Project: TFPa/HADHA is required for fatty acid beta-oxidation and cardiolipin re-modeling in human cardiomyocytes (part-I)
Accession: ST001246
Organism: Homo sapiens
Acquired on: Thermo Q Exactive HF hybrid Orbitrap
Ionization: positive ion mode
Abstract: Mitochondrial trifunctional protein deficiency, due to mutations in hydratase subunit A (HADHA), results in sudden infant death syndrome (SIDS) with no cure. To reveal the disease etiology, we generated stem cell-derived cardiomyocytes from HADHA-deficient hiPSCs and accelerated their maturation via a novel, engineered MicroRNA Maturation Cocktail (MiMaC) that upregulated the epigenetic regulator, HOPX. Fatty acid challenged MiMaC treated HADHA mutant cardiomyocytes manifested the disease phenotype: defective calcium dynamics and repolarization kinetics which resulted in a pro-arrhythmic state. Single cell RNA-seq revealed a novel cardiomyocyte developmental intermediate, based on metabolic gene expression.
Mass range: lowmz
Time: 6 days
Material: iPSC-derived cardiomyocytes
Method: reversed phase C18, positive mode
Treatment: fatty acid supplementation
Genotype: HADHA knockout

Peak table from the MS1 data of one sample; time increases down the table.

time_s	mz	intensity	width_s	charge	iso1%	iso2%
559	130.1612	7.5e5	5	-	-	-
559	210.3123	1.9e5	16	-	-	-
559	196.1591	1.8e5	13	-	-	-
560	970.7858	4.6e5	5	1	78	42
560	279.1735	2.6e5	9	-	-	-
560	625.5187	2.1e5	5	-	-	-
560	437.3455	1.9e5	4	-	-	-
560	949.7253	3.4e5	6	-	-	-
560	239.2247	2.0e5	6	-	-	-
561	338.2326	6.4e5	156	-	-	-
561	868.7391	1.4e6	11	1	54	-
561	944.7702	7.9e5	8	1	70	-
561	836.7687	2.5e5	3	-	-	-
561	640.6237	2.4e5	6	1	54	-
561	218.1210	1.9e5	4	-	-	-
562	766.6919	7.7e5	6	1	55	17
562	414.2696	5.8e5	14	-	-	-
562	874.6977	3.3e5	9	-	-	-
562	771.6472	2.7e5	6	-	-	-
562	950.7289	2.1e5	7	-	-	-
562	923.7089	1.8e5	4	1	76	-
562	130.1541	2.1e5	4	-	-	-
562	149.0167	2.0e5	7	-	-	-
563	149.0166	2.6e5	7	-	-	-
563	938.8161	2.0e5	4	1	76	-
563	198.1767	2.6e5	6	-	-	-
563	832.6965	3.6e5	5	1	59	-
563	847.6786	3.2e5	8	1	56	-
563	227.2064	2.2e5	12	-	-	-
564	794.7151	3.4e5	6	-	-	-
565	218.9198	2.1e5	11	-	-	-
565	792.7078	2.1e6	5	1	50	-
565	797.6631	9.3e5	6	1	46	19
565	214.9545	2.0e5	4	-	-	-
565	210.0842	2.0e5	5	-	-	-
565	213.2291	2.0e5	3	-	-	-
566	214.0739	4.2e5	21	-	-	-
566	862.7853	3.2e5	6	1	62	-
566	214.1087	3.0e5	5	-	-	-
566	579.2927	3.0e5	10	-	-	-
566	149.0163	2.4e5	13	-	-	-
566	130.1532	2.3e5	7	-	-	-
566	876.8005	2.3e5	5	-	-	-
567	413.2662	2.4e6	15	-	-	-
567	873.6945	5.7e5	10	-	-	-
567	797.7848	3.1e5	3	1	41	-
567	226.9512	3.6e5	35	-	-	-
567	149.0303	2.3e5	10	-	-	-
568	214.0335	1.8e5	8	-	-	-
568	952.7445	3.1e5	5	1	33	-
568	279.1735	2.3e5	3	-	-	-
569	925.7254	1.3e6	7	1	60	19
569	823.6786	8.5e5	13	1	56	19
569	941.6986	1.9e5	3	-	-	-
569	279.1358	1.8e5	15	-	-	-
570	899.7103	7.9e5	9	1	61	-
570	493.4081	4.0e5	81	-	-	-
570	464.3733	3.6e5	72	-	-	-
570	991.8518	2.4e5	6	-	-	-
570	949.7993	2.1e5	4	-	-	-
570	903.8202	2.0e5	3	-	-	-
570	1004.8636	3.0e5	6	1	66	-
570	750.5582	2.1e5	4	-	-	-
571	990.8490	3.2e5	8	-	-	-
571	978.8465	2.1e5	3	-	-	-
571	130.1529	1.8e5	3	-	-	-
571	894.7547	2.2e6	9	1	68	-
571	964.8319	2.5e5	6	1	76	-
571	198.1766	2.5e5	4	-	-	-
572	820.7304	5.4e5	13	-	-	-
572	928.8320	3.5e5	7	1	70	-
572	214.9534	2.5e5	2	-	-	-
572	213.2315	2.3e5	6	-	-	-
572	889.8047	2.3e5	9	-	-	-
572	979.8523	2.1e5	4	-	-	-
572	724.6814	1.9e5	3	-	-	-
573	914.8172	5.5e5	8	1	65	26
573	970.7846	2.9e5	4	-	-	-
573	599.5033	2.8e5	6	-	-	-
573	944.7695	2.7e5	5	-	-	-
573	755.6520	2.2e5	4	-	-	-
573	900.7984	2.0e5	6	1	64	-
574	750.6971	5.2e5	5	1	54	-
574	971.7879	3.3e5	3	-	-	-
574	601.5189	1.5e6	6	1	53	16
574	139.1230	5.9e5	193	-	-	-
574	902.8157	3.0e5	5	-	-	-
574	955.8508	2.9e5	5	-	-	-
574	851.7006	2.6e5	12	-	-	-
574	974.8078	2.0e5	5	-	-	-
574	627.5343	2.0e5	6	-	-	-
574	996.8003	1.8e5	4	-	-	-
575	888.8010	3.6e5	10	-	-	-
575	214.1086	2.1e5	7	-	-	-
576	369.3516	2.6e5	7	-	-	-
576	135.0838	5.2e5	16	-	-	-
576	130.1647	3.3e5	38	-	-	-
576	688.6035	2.4e5	4	1	60	-
577	409.3828	8.6e5	4	1	41	-
577	966.8483	8.0e5	4	1	67	29
577	924.7980	5.8e5	3	1	58	-
577	940.8327	5.5e5	6	1	80	24
577	954.8470	4.7e5	5	-	-	-
577	952.8328	2.8e5	3	1	49	-
577	917.6979	2.4e5	4	-	-	-
577	480.3956	2.3e5	3	-	-	-
577	654.6394	2.2e5	7	1	31	-
577	708.6657	2.1e5	4	-	-	-
577	192.0735	2.0e5	3	-	-	-
577	980.8634	5.6e5	4	1	67	-
577	891.6831	2.1e5	2	1	29	-
578	303.1468	1.9e5	12	-	-	-
580	304.2103	2.4e5	2	-	-	-
580	130.1659	2.7e5	4	-	-	-
580	368.2700	2.2e5	15	-	-	-
580	149.0161	2.1e5	4	-	-	-
580	214.0320	2.0e5	10	-	-	-
580	131.1561	1.8e5	8	-	-	-
581	825.8167	3.2e5	5	1	51	-
581	279.1735	2.5e5	10	-	-	-
582	214.0990	8.6e5	7	-	-	-
583	973.8039	9.7e5	6	1	46	-
583	977.7566	5.1e5	7	1	71	28
583	926.7283	5.1e5	6	-	-	-
583	998.8162	2.9e5	4	-	-	-
583	214.9521	2.4e5	4	-	-	-
583	1030.8784	1.8e5	4	-	-	-
584	972.8010	1.5e6	6	-	-	-
584	951.7411	1.3e6	6	1	70	-
584	999.8186	3.1e5	6	1	50	-
584	1016.8635	2.9e5	7	1	42	-
584	579.2926	2.2e5	12	1	58	-
584	990.8474	2.1e5	3	-	-	-
584	1042.8782	1.8e5	3	-	-	-
585	124.0870	3.5e5	67	-	-	-
585	130.1665	1.8e5	2	-	-	-
585	239.2246	1.8e5	4	-	-	-
586	928.8301	3.0e5	4	1	60	-
586	369.3516	2.3e5	6	-	-	-
586	227.2063	2.1e5	6	-	-	-
587	875.7097	2.3e6	11	1	58	-
587	849.6941	1.6e6	4	1	61	17
587	211.1935	6.9e5	68	-	-	-
587	135.0837	4.9e5	10	-	-	-
587	714.6182	4.6e5	4	1	45	-
587	914.8170	4.2e5	4	1	56	-
587	941.8356	3.7e5	11	1	35	-
587	353.2517	2.7e5	33	-	-	-
587	847.7491	2.0e5	2	-	-	-
587	719.5734	1.8e5	2	-	-	-
587	213.1909	2.7e5	19	-	-	-
587	891.6831	2.0e5	8	1	71	-
587	214.1018	1.0e6	55	-	-	-
588	214.0704	1.9e5	3	-	-	-
588	773.6631	6.5e5	4	1	48	-
588	877.7161	4.9e5	7	-	-	-
589	214.0800	1.2e6	84	-	-	-
589	768.7074	2.2e6	5	1	57	15
589	130.1524	2.2e5	4	-	-	-
589	852.7998	2.1e5	3	1	37	-
590	838.7853	2.9e5	5	1	51	-
590	213.2288	1.8e5	8	-	-	-
590	878.8169	3.7e5	5	1	58	20
590	142.0040	2.6e5	11	-	-	-
590	218.0844	1.8e5	8	-	-	-
591	799.6783	1.4e6	6	1	55	14
591	980.8634	7.4e5	7	-	-	-
591	917.6985	3.3e5	8	1	80	-
591	196.1591	1.9e5	19	-	-	-
591	966.8478	1.1e6	6	1	65	28
591	864.8011	6.6e5	5	1	55	22
591	955.7627	3.1e5	6	-	-	-
591	601.5189	2.7e5	9	-	-	-
591	668.6554	2.0e5	4	1	33	-
591	158.1538	1.9e5	3	-	-	-
591	938.8119	1.8e5	3	-	-	-
592	992.8638	1.2e6	6	1	68	-
592	304.2101	2.6e5	6	-	-	-
592	978.8471	2.8e5	6	1	77	-
593	953.7565	1.3e6	7	1	65	-
593	1006.8797	8.0e5	6	1	64	27
593	981.8672	4.7e5	6	1	36	-
593	1018.8782	3.3e5	6	1	70	24
593	138.0913	3.0e5	19	-	-	-
593	224.1886	2.1e5	5	-	-	-
593	230.6924	2.0e5	5	-	-	-
593	943.7143	3.4e5	6	1	94	23
593	1032.8946	3.0e5	4	-	-	-
593	977.8316	2.2e5	3	-	-	-
593	158.0299	2.2e5	2	-	-	-
593	877.8026	1.9e5	5	-	-	-
594	353.2515	2.6e5	3	-	-	-
594	862.7850	2.0e5	4	1	41	-
594	135.0837	5.9e5	6	-	-	-
594	415.2113	1.8e5	7	-	-	-
594	904.8317	8.9e5	6	1	61	21
594	841.6682	3.1e5	5	1	71	19
594	213.2313	2.4e5	6	-	-	-
594	205.1811	1.9e5	6	-	-	-
595	890.8171	1.7e6	6	1	61	19
595	214.0706	2.6e5	4	-	-	-
596	850.7697	2.3e5	6	-	-	-
596	192.1383	3.6e5	11	-	-	-
596	888.7995	2.5e5	4	-	-	-
597	930.8474	1.4e6	7	1	69	23
597	217.0885	8.3e5	208	-	-	-
597	867.6846	5.4e5	5	1	50	-
597	825.8169	2.8e5	3	1	28	-
597	903.8186	2.7e5	7	-	-	-
597	166.0975	2.5e5	28	-	-	-
597	214.1088	2.2e5	4	-	-	-
597	214.1016	1.0e6	4	-	-	-
597	142.9963	1.9e5	3	-	-	-
597	211.9358	1.8e5	5	-	-	-
597	916.8326	2.4e6	7	1	68	23
597	726.6965	4.4e5	4	1	61	-
597	211.6847	3.4e5	6	-	-	-
597	909.6677	2.7e5	4	-	-	-
597	211.6910	2.0e5	7	-	-	-
598	170.0963	3.0e5	5	-	-	-
598	453.4305	2.2e5	5	1	38	-
598	757.6687	1.8e5	3	-	-	-
599	956.8635	2.3e6	5	-	-	-
599	893.6992	8.6e5	5	1	55	19
599	752.7119	7.9e5	5	1	46	-
599	902.8074	7.0e5	8	-	-	-
599	218.1884	6.6e5	5	2	19	-
599	958.8703	5.3e5	5	-	-	-
599	212.0743	4.2e5	247	-	-	-
599	218.1952	4.1e5	5	-	-	-
599	218.4392	4.1e5	5	-	-	-
599	935.6832	4.1e5	5	1	76	-
599	218.4459	2.7e5	4	-	-	-
599	884.7694	2.6e5	5	-	-	-
599	432.2378	2.1e5	6	-	-	-
600	913.7969	1.9e5	5	-	-	-
600	210.0840	2.6e5	3	-	-	-
601	214.9533	2.0e5	5	-	-	-
601	982.8793	2.0e6	6	1	59	23
601	957.8666	1.5e6	6	-	-	-
601	132.1382	9.5e5	88	-	-	-
601	690.6183	7.6e5	5	1	59	-
601	954.8473	7.3e5	5	1	45	-
601	928.8309	7.2e5	7	1	65	-
601	224.6921	5.9e5	5	2	18	-
601	914.8160	4.7e5	5	1	78	-
601	224.9430	3.7e5	4	-	-	-
601	224.6991	3.4e5	5	-	-	-
601	910.7854	3.2e5	5	1	66	-
601	937.6826	2.3e5	4	-	-	-
601	778.7280	2.0e5	5	-	-	-
601	369.3514	9.9e5	5	1	32	-
601	919.7148	6.4e5	6	1	86	37
601	265.1435	3.7e5	50	-	-	-
601	961.6985	3.3e5	6	1	90	68
601	940.8307	3.1e5	5	1	78	-
602	233.1121	4.7e5	18	-	-	-
602	971.8731	2.2e5	4	-	-	-
603	1000.8321	1.1e6	5	1	57	-
603	716.6341	5.6e5	4	1	39	-
603	279.1410	4.4e5	170	-	-	-
603	415.2112	2.1e5	1	-	-	-
603	782.7225	1.8e5	4	-	-	-
603	979.7727	6.4e5	7	1	76	-
603	121.0284	3.7e5	24	-	-	-
603	901.7249	2.9e5	4	1	87	-
604	1005.7878	2.5e5	3	1	60	-
604	928.7451	6.4e5	6	-	-	-
604	1002.8383	3.9e5	3	-	-	-
604	808.7388	3.4e5	6	1	71	-
604	1018.8790	2.1e5	6	-	-	-
605	1006.8786	1.8e5	3	-	-	-
605	130.1532	2.3e5	9	-	-	-
605	214.1016	8.1e5	6	-	-	-
605	142.0039	2.7e5	6	-	-	-
605	1032.8942	2.1e5	5	1	67	-
606	1019.8823	1.8e5	7	-	-	-
606	214.1053	4.2e5	13	-	-	-
607	682.6709	3.3e5	5	-	-	-
607	436.3420	3.6e5	11	1	21	-
607	301.1946	2.0e5	5	-	-	-
607	350.2542	2.9e5	3	-	-	-
607	338.3418	2.2e5	5	-	-	-
607	918.8421	2.2e5	4	-	-	-
607	904.8287	1.9e5	7	-	-	-
607	214.0324	1.8e5	4	-	-	-
608	281.1649	1.0e6	216	1	7	-
608	132.1382	9.1e5	4	-	-	-
608	834.7546	7.7e5	5	1	85	23
608	130.1643	2.9e5	17	-	-	-
608	149.0169	2.8e5	6	-	-	-
608	826.6971	2.7e5	3	-	-	-
608	213.1909	2.5e5	13	-	-	-
608	839.7101	1.8e5	3	-	-	-
608	414.2696	4.4e5	10	-	-	-
608	279.1451	4.3e5	16	-	-	-
608	216.9227	4.0e5	12	-	-	-
608	227.2063	1.8e5	8	-	-	-
609	214.0800	1.2e6	16	-	-	-
609	214.1013	1.1e6	4	-	-	-
609	214.0706	2.3e5	6	-	-	-
610	317.1148	3.1e5	8	-	-	-
610	217.9683	1.9e5	11	-	-	-
610	413.2661	1.7e6	9	-	-	-
610	492.4045	1.2e6	102	-	-	-
610	860.7702	1.2e6	5	1	54	19
610	279.1523	8.8e5	7	-	-	-
610	226.9513	4.1e5	10	-	-	-
610	853.8474	3.7e5	4	1	50	22
610	435.3219	3.5e5	9	-	-	-
610	865.7262	3.4e5	4	-	-	-
610	464.3733	3.4e5	12	-	-	-
610	279.1771	3.2e5	15	-	-	-
610	325.2205	2.6e5	4	-	-	-
610	971.7431	2.3e5	3	-	-	-
610	888.7957	1.8e5	4	-	-	-
610	209.0808	1.8e6	16	-	-	-
610	956.7757	1.4e6	8	-	-	-
610	191.0703	1.4e6	3	-	-	-
610	167.0338	6.3e5	14	-	-	-
610	480.3958	2.3e5	3	-	-	-
610	663.4535	1.8e5	3	-	-	-
612	210.3136	2.2e5	10	-	-	-
612	130.1647	3.1e5	5	-	-	-
612	214.1475	2.0e5	10	-	-	-
613	130.1613	5.5e5	14	-	-	-
613	214.1017	1.1e6	15	-	-	-
613	159.0303	7.7e5	13	-	-	-
613	213.2305	2.9e5	3	-	-	-
613	214.9537	2.6e5	3	-	-	-
613	214.0305	2.2e5	3	-	-	-
614	987.7147	2.6e5	6	-	-	-
614	942.8481	1.7e6	5	1	68	26
614	956.8617	9.7e5	6	1	64	24
614	980.8635	5.4e5	5	1	86	-
614	224.9431	4.5e5	4	-	-	-
614	1034.9107	4.2e5	8	1	81	-
614	961.6988	3.8e5	4	1	74	29
614	946.7331	3.6e5	6	-	-	-
614	218.1886	3.2e5	5	-	-	-
614	955.7719	2.2e6	8	-	-	-
614	982.8791	2.1e6	4	1	67	24
614	1008.8954	1.5e6	5	1	60	31
614	1020.8947	8.1e5	8	1	68	31
614	224.6922	7.3e5	4	2	15	-
614	954.8441	7.3e5	5	1	68	-
614	919.7152	6.3e5	7	1	67	16
614	957.7790	5.5e5	8	-	-	-
614	231.1959	5.5e5	4	2	27	-
614	224.6992	4.9e5	4	-	-	-
614	231.4469	3.9e5	4	-	-	-
614	893.7000	3.8e5	2	-	-	-
614	940.8302	3.4e5	3	1	68	-
614	224.9499	2.8e5	3	-	-	-
615	369.3514	1.7e6	5	1	25	-
615	242.1206	4.7e5	111	-	-	-
615	283.2743	4.7e5	19	-	-	-
615	231.2032	3.7e5	5	-	-	-
615	532.4390	2.8e5	2	-	-	-
615	368.2699	2.6e5	3	-	-	-
615	945.7292	6.9e5	5	-	-	-
615	886.7853	5.9e5	6	1	76	-
615	988.7182	2.9e5	5	1	34	-
615	750.5579	2.7e5	3	-	-	-
615	231.4540	2.4e5	7	-	-	-
615	966.8441	2.2e5	12	-	-	-
616	666.6177	7.8e5	5	1	38	-
616	866.8174	1.8e6	5	1	62	21
616	880.8313	9.1e5	5	1	55	-
616	214.1125	2.1e5	6	-	-	-
617	801.6942	1.7e6	4	1	54	14
617	160.0228	5.1e5	4	-	-	-
617	981.7873	3.3e5	5	-	-	-
617	979.8439	2.9e5	6	-	-	-
617	199.1810	2.3e5	5	-	-	-
617	523.4727	3.2e5	4	1	30	-
617	142.9963	2.1e5	3	-	-	-
617	663.4531	2.1e5	4	-	-	-
617	885.6687	2.5e5	2	-	-	-
618	843.6843	4.2e5	3	1	63	-
618	224.2006	2.6e5	3	-	-	-
618	880.7781	2.4e5	3	-	-	-
618	214.0740	5.0e5	4	-	-	-
619	906.8469	2.3e6	5	1	61	18
619	205.6849	6.7e5	5	-	-	-
619	864.8004	4.1e5	3	1	69	-
619	205.6909	3.8e5	5	-	-	-
619	982.7908	3.6e5	3	-	-	-
619	205.9358	3.4e5	6	-	-	-
619	696.6866	2.9e5	2	-	-	-
619	912.6866	2.8e5	3	1	81	-
619	205.9416	2.6e5	5	-	-	-
619	863.7812	2.3e5	3	-	-	-
619	151.0274	2.0e5	4	-	-	-
619	906.7917	4.5e5	3	1	74	-
619	213.2296	2.5e5	2	-	-	-
619	214.9542	2.4e5	3	-	-	-
620	912.8008	9.9e5	5	1	67	-
620	549.4884	5.0e5	4	1	53	-
620	961.8898	2.6e5	6	-	-	-
